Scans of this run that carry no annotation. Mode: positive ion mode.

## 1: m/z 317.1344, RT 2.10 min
- BIG PEAKS, 25-100%: 149.060, 275.114, 317.134
- MID-SIZE PEAKS, 5-25%: 120.045, 138.066, 139.069, 150.062, 164.068, 276.115, 282.101

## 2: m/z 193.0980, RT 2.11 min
- BIG PEAKS, 25-100%: 147.091, 193.100
- MID-SIZE PEAKS, 5-25%: 105.066, 131.029, 133.090, 134.092, 135.040, 136.113, 155.003, 184.929

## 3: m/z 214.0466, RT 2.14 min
- BIG PEAKS, 25-100%: 214.048
- MID-SIZE PEAKS, 5-25%: 98.059, 125.986, 131.086, 143.999, 162.008, 184.004, 190.049, 199.144, 202.103

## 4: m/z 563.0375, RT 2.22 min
- BIG PEAKS, 25-100%: 293.013
- MID-SIZE PEAKS, 5-25%: 156.010, 271.030, 294.013, 295.010, 311.026
- SMALL PEAKS, 0-5%: 272.028, 296.026, 312.024, 334.033

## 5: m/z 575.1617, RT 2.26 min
- BIG PEAKS, 25-100%: 293.014, 305.135
- MID-SIZE PEAKS, 5-25%: 156.021, 186.111, 271.290, 294.016, 295.010, 306.141, 311.021, 485.177

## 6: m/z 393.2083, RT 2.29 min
- BIG PEAKS, 25-100%: 393.211
- MID-SIZE PEAKS, 5-25%: 216.088, 240.090, 300.109
- SMALL PEAKS, 0-5%: 89.869, 279.137, 313.005, 335.994, 343.111, 367.993

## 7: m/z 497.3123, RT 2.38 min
- BIG PEAKS, 25-100%: 497.315
- MID-SIZE PEAKS, 5-25%: 119.048, 129.140, 147.044, 195.070, 204.098, 206.115, 371.201, 494.298, 495.295

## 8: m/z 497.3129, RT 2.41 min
- BIG PEAKS, 25-100%: 147.043, 494.287, 497.310
- MID-SIZE PEAKS, 5-25%: 155.117, 266.087, 275.177, 277.185, 323.184, 433.518, 495.294

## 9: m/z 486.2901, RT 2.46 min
- BIG PEAKS, 25-100%: 229.155, 230.158
- MID-SIZE PEAKS, 5-25%: 147.037, 157.094, 222.114, 236.125, 330.201, 415.193, 429.034, 468.282

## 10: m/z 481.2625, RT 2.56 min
- BIG PEAKS, 25-100%: 481.262
- MID-SIZE PEAKS, 5-25%: 101.069, 281.027, 308.082, 439.127
- SMALL PEAKS, 0-5%: 293.778, 337.118, 355.181, 364.075, 455.989

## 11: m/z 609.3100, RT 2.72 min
- BIG PEAKS, 25-100%: 609.309
- MID-SIZE PEAKS, 5-25%: 140.067
- SMALL PEAKS, 0-5%: 316.011, 338.377, 347.999, 351.090, 378.180, 444.730, 469.168, 497.148

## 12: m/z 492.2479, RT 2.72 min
- BIG PEAKS, 25-100%: 492.249
- MID-SIZE PEAKS, 5-25%: 97.063, 124.088, 147.039, 252.122, 264.975, 322.044, 351.101, 382.160, 413.064

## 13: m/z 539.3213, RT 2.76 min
- BIG PEAKS, 25-100%: 539.319
- MID-SIZE PEAKS, 5-25%: 100.075, 147.043, 171.153, 206.113, 394.289, 400.811, 406.687, 423.220, 428.009

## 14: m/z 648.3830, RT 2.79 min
- BIG PEAKS, 25-100%: 631.347, 648.381
- MID-SIZE PEAKS, 5-25%: 83.053, 133.081, 174.056, 469.102, 476.487, 539.970, 632.360, 646.242

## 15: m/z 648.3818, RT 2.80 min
- BIG PEAKS, 25-100%: 337.106, 631.344, 648.373
- MID-SIZE PEAKS, 5-25%: 133.086, 136.077, 173.081, 351.194, 399.042, 405.962, 632.357

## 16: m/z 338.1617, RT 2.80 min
- BIG PEAKS, 25-100%: 120.077, 338.159
- MID-SIZE PEAKS, 5-25%: 140.997, 181.087, 210.970, 263.099, 285.977, 303.120, 307.059, 327.914

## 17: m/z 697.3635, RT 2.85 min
- BIG PEAKS, 25-100%: 697.362
- SMALL PEAKS, 0-5%: 194.981, 321.137, 365.075, 428.373, 438.326, 486.102, 558.568, 601.335, 677.392

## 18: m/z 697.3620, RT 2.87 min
- BIG PEAKS, 25-100%: 697.362
- SMALL PEAKS, 0-5%: 162.052, 181.093, 231.042, 333.979, 350.048, 395.484, 486.106, 530.763, 667.045

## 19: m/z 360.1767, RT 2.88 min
- BIG PEAKS, 25-100%: 360.174
- MID-SIZE PEAKS, 5-25%: 153.050, 159.075, 260.152, 265.091, 291.012, 291.951, 307.174, 335.796, 343.022

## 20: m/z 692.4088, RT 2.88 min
- BIG PEAKS, 25-100%: 89.062, 133.087, 269.009, 303.145, 405.079, 533.685, 548.254, 557.740, 675.376, 692.400

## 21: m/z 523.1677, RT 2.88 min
- BIG PEAKS, 25-100%: 165.054, 177.055, 267.171, 268.167, 443.215
- MID-SIZE PEAKS, 5-25%: 123.044, 248.128, 321.090, 345.107, 458.170

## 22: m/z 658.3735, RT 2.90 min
- BIG PEAKS, 25-100%: 165.091, 177.056, 271.235, 278.156, 279.026, 409.076, 426.472, 429.423, 442.925, 622.032

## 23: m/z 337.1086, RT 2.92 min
- BIG PEAKS, 25-100%: 337.105
- MID-SIZE PEAKS, 5-25%: 129.106, 136.075, 182.080, 197.060, 204.927, 211.117, 263.081, 277.810, 331.216

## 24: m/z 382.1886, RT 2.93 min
- BIG PEAKS, 25-100%: 382.191
- SMALL PEAKS, 0-5%: 83.086, 166.999, 176.103, 187.096, 238.067, 282.009, 284.116, 318.667, 371.703

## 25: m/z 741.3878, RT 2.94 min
- BIG PEAKS, 25-100%: 741.390
- MID-SIZE PEAKS, 5-25%: 738.430
- SMALL PEAKS, 0-5%: 288.050, 307.211, 338.120, 355.137, 448.228, 487.363, 497.270, 561.557

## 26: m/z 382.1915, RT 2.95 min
- BIG PEAKS, 25-100%: 382.190
- MID-SIZE PEAKS, 5-25%: 86.096, 193.151, 261.158, 306.038, 315.115, 317.905, 324.109, 334.985, 380.164

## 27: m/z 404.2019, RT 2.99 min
- BIG PEAKS, 25-100%: 404.200
- MID-SIZE PEAKS, 5-25%: 89.059
- SMALL PEAKS, 0-5%: 133.079, 144.082, 174.876, 179.066, 286.056, 293.043, 368.889, 402.167

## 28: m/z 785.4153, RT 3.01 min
- BIG PEAKS, 25-100%: 785.416
- MID-SIZE PEAKS, 5-25%: 84.058, 89.059, 109.029, 204.062, 536.696, 555.250, 739.499, 781.458
- SMALL PEAKS, 0-5%: 224.114

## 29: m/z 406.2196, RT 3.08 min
- BIG PEAKS, 25-100%: 89.058, 406.218
- MID-SIZE PEAKS, 5-25%: 117.073, 124.074, 166.090, 188.106, 197.108, 371.223, 403.702, 404.192

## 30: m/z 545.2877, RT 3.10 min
- BIG PEAKS, 25-100%: 545.289
- MID-SIZE PEAKS, 5-25%: 85.031, 89.059, 177.055, 477.667, 481.262, 484.118, 534.289, 542.273, 542.783

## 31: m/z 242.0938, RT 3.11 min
- BIG PEAKS, 25-100%: 137.059, 242.094
- MID-SIZE PEAKS, 5-25%: 122.036, 138.064, 179.001, 197.010, 214.074, 215.025, 222.080, 237.798

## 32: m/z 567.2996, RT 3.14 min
- BIG PEAKS, 25-100%: 567.299
- MID-SIZE PEAKS, 5-25%: 133.084, 163.029, 349.190, 503.160, 556.313, 556.817, 564.294, 564.797
- SMALL PEAKS, 0-5%: 101.071

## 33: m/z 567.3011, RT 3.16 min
- BIG PEAKS, 25-100%: 567.298
- MID-SIZE PEAKS, 5-25%: 190.005, 283.130, 293.085, 303.185, 352.990, 556.330, 564.293, 564.792, 565.273

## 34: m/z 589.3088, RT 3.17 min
- BIG PEAKS, 25-100%: 586.310, 589.317
- MID-SIZE PEAKS, 5-25%: 89.059, 111.043, 177.108, 343.169, 578.318, 579.342, 586.807, 587.301

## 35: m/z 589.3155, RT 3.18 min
- BIG PEAKS, 25-100%: 586.301, 586.809, 589.315
- MID-SIZE PEAKS, 5-25%: 89.058, 133.084, 239.129, 375.194, 578.326, 578.820, 587.310

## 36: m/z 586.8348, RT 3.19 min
- BIG PEAKS, 25-100%: 89.059, 90.060, 133.086, 189.044, 261.133, 300.160, 393.212, 437.232, 578.316, 578.810

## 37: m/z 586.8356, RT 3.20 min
- BIG PEAKS, 25-100%: 89.059, 133.081, 305.153, 376.029, 393.216, 450.056, 481.272, 578.322, 578.820, 585.260

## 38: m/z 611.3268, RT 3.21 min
- BIG PEAKS, 25-100%: 608.318, 608.820, 611.326
- MID-SIZE PEAKS, 5-25%: 89.060, 133.086, 600.332, 600.841, 609.328
- SMALL PEAKS, 0-5%: 283.182, 434.128

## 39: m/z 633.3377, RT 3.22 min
- BIG PEAKS, 25-100%: 215.139, 229.154, 630.830, 633.334
- MID-SIZE PEAKS, 5-25%: 133.087, 362.203, 595.581, 622.260, 630.321, 631.326

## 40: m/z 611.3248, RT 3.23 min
- BIG PEAKS, 25-100%: 608.315, 611.327
- MID-SIZE PEAKS, 5-25%: 89.060, 133.086, 600.343, 600.832, 601.836, 608.837, 609.337
- SMALL PEAKS, 0-5%: 538.240

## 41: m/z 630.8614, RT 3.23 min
- BIG PEAKS, 25-100%: 89.060, 133.080, 173.126, 208.062, 215.139, 229.154, 305.163, 309.205, 446.288, 630.863

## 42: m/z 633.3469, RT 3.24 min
- BIG PEAKS, 25-100%: 630.835, 633.340
- MID-SIZE PEAKS, 5-25%: 89.060, 195.127, 229.157, 622.352, 622.848, 630.335, 631.321, 631.371

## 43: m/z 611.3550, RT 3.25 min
- BIG PEAKS, 25-100%: 89.060, 133.087, 277.095, 283.172, 343.165, 600.334, 608.315, 608.829, 609.330
- MID-SIZE PEAKS, 5-25%: 233.062

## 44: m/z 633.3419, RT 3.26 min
- BIG PEAKS, 25-100%: 630.329, 633.340
- MID-SIZE PEAKS, 5-25%: 89.059, 133.086, 177.115, 229.157, 622.349, 622.862, 630.840, 631.355

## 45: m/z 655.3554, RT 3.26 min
- BIG PEAKS, 25-100%: 655.353
- MID-SIZE PEAKS, 5-25%: 89.061, 133.082, 265.168, 399.660, 437.226, 643.825, 644.361, 652.371, 652.836

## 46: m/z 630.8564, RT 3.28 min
- BIG PEAKS, 25-100%: 89.062, 133.087, 177.111, 236.817, 305.152, 409.023, 417.151, 419.012, 426.754, 469.893

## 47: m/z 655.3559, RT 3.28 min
- BIG PEAKS, 25-100%: 655.357
- MID-SIZE PEAKS, 5-25%: 89.062, 133.084, 177.054, 372.204, 644.356, 644.848, 652.356, 652.852, 653.362

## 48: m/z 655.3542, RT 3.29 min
- BIG PEAKS, 25-100%: 652.345, 652.858, 655.353
- MID-SIZE PEAKS, 5-25%: 89.061, 133.087, 644.363, 644.865, 653.348
- SMALL PEAKS, 0-5%: 287.153, 652.237

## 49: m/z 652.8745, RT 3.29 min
- BIG PEAKS, 25-100%: 89.057, 133.085, 177.113, 231.062, 233.077, 267.169, 337.107, 644.363, 644.862, 645.380

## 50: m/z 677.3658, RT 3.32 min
- BIG PEAKS, 25-100%: 677.368
- MID-SIZE PEAKS, 5-25%: 89.060, 283.175, 666.365, 666.872, 667.386, 674.353, 674.861, 675.377, 675.857

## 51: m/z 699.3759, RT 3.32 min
- BIG PEAKS, 25-100%: 699.378
- MID-SIZE PEAKS, 5-25%: 133.090, 509.066, 625.293, 644.864, 689.385, 696.363, 696.857, 697.509, 697.855

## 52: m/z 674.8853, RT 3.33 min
- BIG PEAKS, 25-100%: 89.059, 133.086, 179.135, 287.148, 409.173, 663.891, 666.382, 666.883, 667.382, 674.887

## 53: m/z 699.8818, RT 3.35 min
- BIG PEAKS, 25-100%: 89.059, 696.370, 697.401, 699.886
- MID-SIZE PEAKS, 5-25%: 113.060, 133.085, 177.113, 688.391, 688.889, 696.871

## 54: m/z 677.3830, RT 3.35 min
- BIG PEAKS, 25-100%: 89.061, 133.089, 287.149, 427.017, 633.377, 666.373, 666.870, 674.356, 674.877, 675.377

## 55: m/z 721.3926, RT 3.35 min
- BIG PEAKS, 25-100%: 89.061, 711.406, 718.386, 718.916, 719.392, 721.395
- MID-SIZE PEAKS, 5-25%: 134.093, 143.052, 382.215, 658.346

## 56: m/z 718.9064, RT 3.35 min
- BIG PEAKS, 25-100%: 185.127, 278.163, 433.085, 439.091, 461.215, 574.257, 612.652, 665.341, 710.399, 710.930

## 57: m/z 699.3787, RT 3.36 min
- BIG PEAKS, 25-100%: 699.378
- MID-SIZE PEAKS, 5-25%: 89.058, 133.088, 349.190, 688.388, 688.881, 689.384, 696.368, 696.869, 697.387

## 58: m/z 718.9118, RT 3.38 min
- BIG PEAKS, 25-100%: 133.083, 214.054, 247.084, 456.779, 464.688, 594.607, 611.438, 710.409, 710.906, 716.928

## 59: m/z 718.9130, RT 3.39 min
- BIG PEAKS, 25-100%: 89.060, 131.079, 133.084, 177.112, 243.118, 415.244, 421.099, 674.813, 710.403, 710.903

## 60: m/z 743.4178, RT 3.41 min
- BIG PEAKS, 25-100%: 433.174, 740.906, 741.425, 743.410
- MID-SIZE PEAKS, 5-25%: 89.062, 433.125, 507.189, 634.934, 740.380, 741.688

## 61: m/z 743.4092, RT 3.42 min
- BIG PEAKS, 25-100%: 743.407
- MID-SIZE PEAKS, 5-25%: 349.182, 433.169, 732.418, 732.921, 740.394, 740.847, 740.928, 741.409, 741.887

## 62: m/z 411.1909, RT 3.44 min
- BIG PEAKS, 25-100%: 145.029, 147.043, 177.053, 235.144, 265.153, 411.187
- MID-SIZE PEAKS, 5-25%: 119.976, 146.031, 178.058, 266.156

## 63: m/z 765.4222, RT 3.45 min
- BIG PEAKS, 25-100%: 519.200, 765.419
- MID-SIZE PEAKS, 5-25%: 343.169, 754.448, 754.939, 762.405, 762.919, 763.320, 763.413, 763.454

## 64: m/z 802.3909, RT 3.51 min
- BIG PEAKS, 25-100%: 159.094, 256.146, 529.277, 802.401
- MID-SIZE PEAKS, 5-25%: 217.069, 284.136, 412.202, 525.286, 657.887, 798.957

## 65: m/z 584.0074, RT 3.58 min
- BIG PEAKS, 25-100%: 89.059, 343.165
- MID-SIZE PEAKS, 5-25%: 152.835, 177.115, 232.143, 279.149, 398.895, 420.145, 423.457, 453.231

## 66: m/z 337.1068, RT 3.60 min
- BIG PEAKS, 25-100%: 337.104
- MID-SIZE PEAKS, 5-25%: 207.067
- SMALL PEAKS, 0-5%: 124.077, 175.908, 218.089, 218.117, 253.103, 307.948, 321.098, 329.176

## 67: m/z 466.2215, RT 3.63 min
- BIG PEAKS, 25-100%: 138.065, 180.083, 287.144, 466.223
- MID-SIZE PEAKS, 5-25%: 181.092, 289.148, 299.147, 344.172, 345.143, 464.276

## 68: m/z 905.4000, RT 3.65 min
- BIG PEAKS, 25-100%: 905.395
- MID-SIZE PEAKS, 5-25%: 208.076, 589.241, 597.227, 695.252, 767.324, 773.166, 775.979, 782.388, 836.156

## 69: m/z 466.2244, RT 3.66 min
- BIG PEAKS, 25-100%: 466.220
- MID-SIZE PEAKS, 5-25%: 126.022, 138.066, 180.086, 286.129, 287.139, 299.140, 345.146, 424.204, 464.289

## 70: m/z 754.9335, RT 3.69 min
- BIG PEAKS, 25-100%: 229.155, 300.187, 754.938
- MID-SIZE PEAKS, 5-25%: 183.151, 257.140, 299.206, 390.173, 497.289, 558.649, 642.886

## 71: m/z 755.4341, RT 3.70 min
- BIG PEAKS, 25-100%: 229.155
- MID-SIZE PEAKS, 5-25%: 185.165, 301.206, 368.020, 433.097, 469.287, 510.319, 605.859, 689.847, 755.438

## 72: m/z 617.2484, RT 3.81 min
- BIG PEAKS, 25-100%: 245.938, 269.934, 272.937, 311.946, 393.970, 413.978, 439.183, 540.010, 558.026, 617.248

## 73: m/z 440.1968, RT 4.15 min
- BIG PEAKS, 25-100%: 177.055
- MID-SIZE PEAKS, 5-25%: 145.030, 178.059, 179.060, 308.065
- SMALL PEAKS, 0-5%: 146.028, 175.042, 177.150, 325.108, 351.081

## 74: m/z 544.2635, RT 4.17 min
- BIG PEAKS, 25-100%: 544.265
- MID-SIZE PEAKS, 5-25%: 144.985, 177.053, 245.084, 316.079, 398.883, 401.028, 466.087, 526.266, 542.239

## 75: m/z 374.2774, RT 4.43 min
- BIG PEAKS, 25-100%: 355.266
- MID-SIZE PEAKS, 5-25%: 105.069, 119.084, 145.104, 157.097, 185.134, 221.154, 338.136, 356.260, 357.284

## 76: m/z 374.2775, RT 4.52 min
- BIG PEAKS, 25-100%: 355.264, 356.266
- MID-SIZE PEAKS, 5-25%: 147.118, 159.116, 199.152, 239.178, 245.153, 254.201, 337.252, 374.276

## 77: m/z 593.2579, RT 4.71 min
- BIG PEAKS, 25-100%: 180.102, 301.155, 303.171, 343.167
- MID-SIZE PEAKS, 5-25%: 164.071, 181.105, 304.172, 344.173, 468.250, 591.319

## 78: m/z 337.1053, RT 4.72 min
- BIG PEAKS, 25-100%: 337.105
- MID-SIZE PEAKS, 5-25%: 180.098, 287.117, 300.264
- SMALL PEAKS, 0-5%: 98.980, 246.957, 270.037, 285.096, 322.071, 335.202

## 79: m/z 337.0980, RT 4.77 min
- BIG PEAKS, 25-100%: 120.079, 123.088, 177.019, 229.135, 248.017, 254.976, 301.156, 303.168, 325.940, 335.273

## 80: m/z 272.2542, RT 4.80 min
- BIG PEAKS, 25-100%: 85.023, 172.951, 192.973, 231.143, 232.887, 232.931, 236.912, 248.146, 254.247, 272.257

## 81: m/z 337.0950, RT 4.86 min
- BIG PEAKS, 25-100%: 133.018, 159.010, 178.051, 184.918, 191.120, 205.122, 265.071, 299.070, 309.258, 313.157

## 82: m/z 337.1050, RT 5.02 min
- BIG PEAKS, 25-100%: 337.106
- MID-SIZE PEAKS, 5-25%: 177.072, 240.122, 311.167, 335.215
- SMALL PEAKS, 0-5%: 177.982, 196.066, 233.065, 250.939, 305.063

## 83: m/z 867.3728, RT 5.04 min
- BIG PEAKS, 25-100%: 453.169
- MID-SIZE PEAKS, 5-25%: 454.171, 455.172
- SMALL PEAKS, 0-5%: 437.194

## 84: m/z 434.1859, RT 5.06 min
- BIG PEAKS, 25-100%: 119.084, 135.080, 415.209
- MID-SIZE PEAKS, 5-25%: 120.088, 281.138, 282.144, 300.111, 367.151, 367.655, 416.214

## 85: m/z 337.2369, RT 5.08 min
- BIG PEAKS, 25-100%: 250.037, 250.098, 257.004, 267.057, 281.161, 293.071, 314.992, 334.018, 335.153, 337.238

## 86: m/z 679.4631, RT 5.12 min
- BIG PEAKS, 25-100%: 679.465
- MID-SIZE PEAKS, 5-25%: 441.176
- SMALL PEAKS, 0-5%: 177.112, 265.108, 281.156, 354.140, 363.914, 379.678, 481.028, 502.999

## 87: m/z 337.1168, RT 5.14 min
- BIG PEAKS, 25-100%: 141.004, 181.089, 224.978, 228.033, 233.209, 273.069, 296.939, 301.083, 304.876, 335.223

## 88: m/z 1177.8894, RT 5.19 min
- BIG PEAKS, 25-100%: 357.280, 785.595
- MID-SIZE PEAKS, 5-25%: 358.283, 375.291, 786.599, 787.600
- SMALL PEAKS, 0-5%: 339.268, 359.287, 376.293, 749.572

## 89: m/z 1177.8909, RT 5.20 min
- BIG PEAKS, 25-100%: 357.280, 358.283, 785.596
- MID-SIZE PEAKS, 5-25%: 375.289, 786.599
- SMALL PEAKS, 0-5%: 175.148, 339.270, 359.287, 376.294, 787.603

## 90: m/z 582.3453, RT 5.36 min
- BIG PEAKS, 25-100%: 192.065, 193.079, 355.263
- MID-SIZE PEAKS, 5-25%: 146.060, 162.052, 174.054, 351.176, 356.263, 357.282, 462.201

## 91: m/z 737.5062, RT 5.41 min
- BIG PEAKS, 25-100%: 737.505
- SMALL PEAKS, 0-5%: 176.109, 184.075, 206.032, 374.998, 471.988, 549.812, 553.697, 601.999, 611.785

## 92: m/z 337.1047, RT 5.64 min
- BIG PEAKS, 25-100%: 337.107
- MID-SIZE PEAKS, 5-25%: 184.072, 263.240, 264.829, 277.119, 317.181, 335.181
- SMALL PEAKS, 0-5%: 161.136, 204.066, 320.249

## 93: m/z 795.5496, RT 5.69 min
- BIG PEAKS, 25-100%: 795.547
- SMALL PEAKS, 0-5%: 86.094, 133.973, 150.021, 163.061, 216.116, 255.212, 371.436, 558.155, 584.809

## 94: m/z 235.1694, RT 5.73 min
- BIG PEAKS, 25-100%: 235.170
- MID-SIZE PEAKS, 5-25%: 174.028, 179.105, 180.110, 198.955, 206.170
- SMALL PEAKS, 0-5%: 86.097, 135.084, 191.002, 194.984

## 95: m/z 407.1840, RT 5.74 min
- BIG PEAKS, 25-100%: 407.180
- MID-SIZE PEAKS, 5-25%: 123.054, 192.887, 197.977, 247.089, 263.115, 336.994, 343.176, 361.940, 405.032

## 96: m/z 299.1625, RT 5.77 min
- BIG PEAKS, 25-100%: 299.162
- MID-SIZE PEAKS, 5-25%: 133.107, 137.131, 146.967, 154.945, 154.995, 257.056, 270.283, 282.287, 297.279

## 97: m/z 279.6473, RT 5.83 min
- BIG PEAKS, 25-100%: 104.109, 112.998, 118.922, 133.102, 136.931, 154.943, 158.043, 167.023, 184.072, 228.982

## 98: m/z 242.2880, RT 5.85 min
- BIG PEAKS, 25-100%: 242.286
- MID-SIZE PEAKS, 5-25%: 97.066, 146.994, 148.079, 153.062, 157.021, 219.022, 225.189
- SMALL PEAKS, 0-5%: 85.103, 193.949

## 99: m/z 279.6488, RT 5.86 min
- BIG PEAKS, 25-100%: 104.106, 149.014, 154.943, 184.073, 216.979
- MID-SIZE PEAKS, 5-25%: 112.989, 167.047, 172.952, 240.101, 263.201

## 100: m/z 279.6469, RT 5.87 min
- BIG PEAKS, 25-100%: 86.097, 104.104, 125.001, 136.935, 159.008, 162.951, 180.964, 184.073, 228.975, 240.104

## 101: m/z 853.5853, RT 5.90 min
- BIG PEAKS, 25-100%: 853.594
- MID-SIZE PEAKS, 5-25%: 136.931, 190.986, 237.112, 289.145, 513.494, 548.260, 705.899, 801.302, 816.406

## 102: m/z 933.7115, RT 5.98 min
- BIG PEAKS, 25-100%: 337.207, 355.216, 635.459, 636.461
- MID-SIZE PEAKS, 5-25%: 319.198, 338.208, 343.221, 356.219, 373.230, 637.464

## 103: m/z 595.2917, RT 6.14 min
- BIG PEAKS, 25-100%: 595.290
- MID-SIZE PEAKS, 5-25%: 200.109, 239.985, 265.013, 283.023, 313.275, 314.278, 415.225, 433.250, 494.285

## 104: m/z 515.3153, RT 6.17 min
- BIG PEAKS, 25-100%: 104.107, 313.273, 459.248, 460.255, 515.317
- MID-SIZE PEAKS, 5-25%: 86.099, 146.981, 390.882, 459.191, 478.328

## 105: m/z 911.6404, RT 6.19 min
- BIG PEAKS, 25-100%: 911.629
- MID-SIZE PEAKS, 5-25%: 104.109, 286.042, 286.104, 299.060, 389.958, 496.345, 513.158, 518.324, 806.290

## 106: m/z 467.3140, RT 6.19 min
- BIG PEAKS, 25-100%: 467.311
- MID-SIZE PEAKS, 5-25%: 81.034, 85.027, 218.975, 294.312, 331.215, 341.302, 416.251, 421.285, 465.277

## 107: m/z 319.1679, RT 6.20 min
- BIG PEAKS, 25-100%: 319.168
- MID-SIZE PEAKS, 5-25%: 104.106, 135.921, 148.060, 172.043, 204.012, 240.104, 275.101, 294.139, 317.160

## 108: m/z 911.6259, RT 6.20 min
- BIG PEAKS, 25-100%: 911.630
- MID-SIZE PEAKS, 5-25%: 104.103, 184.073, 187.033, 283.019, 443.316, 450.806, 461.273, 759.088, 835.873

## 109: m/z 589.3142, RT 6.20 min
- BIG PEAKS, 25-100%: 180.101, 299.139, 300.144, 303.171, 343.165
- MID-SIZE PEAKS, 5-25%: 181.106, 301.158, 464.227, 587.329, 589.308

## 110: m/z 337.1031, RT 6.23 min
- BIG PEAKS, 25-100%: 337.104
- MID-SIZE PEAKS, 5-25%: 143.997, 184.073, 241.040, 273.959, 279.181, 297.154, 318.878, 335.187
- SMALL PEAKS, 0-5%: 308.903

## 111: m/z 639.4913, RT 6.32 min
- BIG PEAKS, 25-100%: 339.221, 357.232, 375.246, 639.490
- MID-SIZE PEAKS, 5-25%: 321.211, 337.112, 340.225, 341.227, 358.232, 376.248

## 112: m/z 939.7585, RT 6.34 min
- BIG PEAKS, 25-100%: 339.220, 357.232, 639.489, 640.492
- MID-SIZE PEAKS, 5-25%: 321.211, 340.223, 345.238, 358.237, 375.243, 641.491

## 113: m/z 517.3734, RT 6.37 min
- BIG PEAKS, 25-100%: 517.373
- MID-SIZE PEAKS, 5-25%: 104.105, 184.072, 339.294, 459.250
- SMALL PEAKS, 0-5%: 105.112, 317.169, 329.204, 362.959, 417.240

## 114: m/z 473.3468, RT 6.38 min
- BIG PEAKS, 25-100%: 473.348
- MID-SIZE PEAKS, 5-25%: 373.224
- SMALL PEAKS, 0-5%: 117.090, 153.087, 247.131, 254.145, 301.222, 373.720, 433.234, 454.075

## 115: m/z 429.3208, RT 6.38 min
- BIG PEAKS, 25-100%: 429.319
- SMALL PEAKS, 0-5%: 85.101, 116.017, 144.012, 226.950, 285.128, 299.130, 345.144, 358.235, 391.218

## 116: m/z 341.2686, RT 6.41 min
- BIG PEAKS, 25-100%: 341.264
- MID-SIZE PEAKS, 5-25%: 85.100, 152.039, 156.076, 186.119, 301.210
- SMALL PEAKS, 0-5%: 180.897, 269.161, 309.205, 323.144

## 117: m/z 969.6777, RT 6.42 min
- BIG PEAKS, 25-100%: 969.682
- MID-SIZE PEAKS, 5-25%: 86.096, 87.043, 280.011, 370.185, 482.188, 507.211, 614.428, 718.262, 807.894

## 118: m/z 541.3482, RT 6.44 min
- BIG PEAKS, 25-100%: 541.346
- MID-SIZE PEAKS, 5-25%: 97.102, 169.194, 172.947, 176.938, 221.138, 267.245, 298.169, 485.267, 539.380

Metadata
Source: Homo sapiens
Mass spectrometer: impact
Study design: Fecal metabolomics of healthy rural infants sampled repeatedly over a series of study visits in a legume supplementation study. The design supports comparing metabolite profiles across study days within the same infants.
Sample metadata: time: day 24; clinical group: healthy; extract: ethanol-water (9:1); method: C18 reverse phase, ESI positive, Maxis Impact HD; material: feces
Dataset: Malawi Legume Study
